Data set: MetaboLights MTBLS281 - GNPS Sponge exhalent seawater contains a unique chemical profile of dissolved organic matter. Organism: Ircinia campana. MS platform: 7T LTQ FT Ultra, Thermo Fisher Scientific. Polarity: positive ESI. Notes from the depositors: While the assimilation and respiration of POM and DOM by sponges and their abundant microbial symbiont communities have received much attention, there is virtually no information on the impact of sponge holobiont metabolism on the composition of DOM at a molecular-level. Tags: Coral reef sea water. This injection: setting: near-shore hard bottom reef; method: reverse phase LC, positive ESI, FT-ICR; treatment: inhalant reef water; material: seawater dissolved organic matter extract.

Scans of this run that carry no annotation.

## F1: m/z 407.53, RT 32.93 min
247.286[38.5]
255.059[48.2]
277.969[68.2]
295.019[100.0]
326.178[54.7]
337.329[34.8]
353.074[62.7]
367.236[50.0]
380.088[35.8]
380.978[40.1]

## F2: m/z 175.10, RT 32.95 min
106.995[17.2]
119.110[7.7]
120.918[8.1]
133.022[22.8]
133.978[100.0]
134.931[27.2]
147.054[40.3]
148.062[51.5]
157.090[16.7]
158.090[26.5]

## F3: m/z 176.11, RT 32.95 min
81.943[100.0]
95.031[7.8]
120.046[6.3]
134.134[16.3]
134.976[70.3]
136.012[14.9]
148.018[25.6]
149.098[30.1]
159.040[9.2]
161.031[27.0]

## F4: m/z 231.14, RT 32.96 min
148.959[13.9]
175.110[21.4]
184.975[42.3]
187.945[14.7]
189.039[100.0]
190.011[42.3]
190.900[27.1]
203.084[39.0]
204.165[27.4]
214.012[46.6]

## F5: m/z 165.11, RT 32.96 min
94.978[12.4]
108.929[35.2]
122.088[14.5]
123.053[47.2]
124.126[55.6]
125.055[18.2]
136.994[100.0]
138.110[46.8]
147.100[37.5]
148.060[42.2]

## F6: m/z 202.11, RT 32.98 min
123.931[6.3]
134.136[15.7]
159.993[26.0]
160.991[100.0]
162.139[65.6]
174.063[15.7]
175.027[66.0]
176.077[4.5]
185.048[21.9]
187.023[37.3]

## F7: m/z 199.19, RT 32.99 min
101.115[31.7]
121.943[52.9]
158.098[65.9]
158.907[40.7]
171.158[29.3]
172.061[38.1]
172.992[34.3]
181.194[73.5]
181.937[100.0]
184.006[60.7]

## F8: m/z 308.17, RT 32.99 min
148.964[13.8]
195.882[10.2]
234.261[15.3]
251.998[100.0]
261.842[20.4]
263.249[15.1]
266.302[11.3]
267.267[10.6]
267.950[21.3]
280.063[21.6]

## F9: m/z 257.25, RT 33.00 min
190.045[32.3]
197.208[28.1]
211.004[40.0]
214.205[47.7]
215.150[53.3]
216.144[27.4]
228.182[50.6]
229.144[100.0]
239.242[95.3]
240.091[44.1]
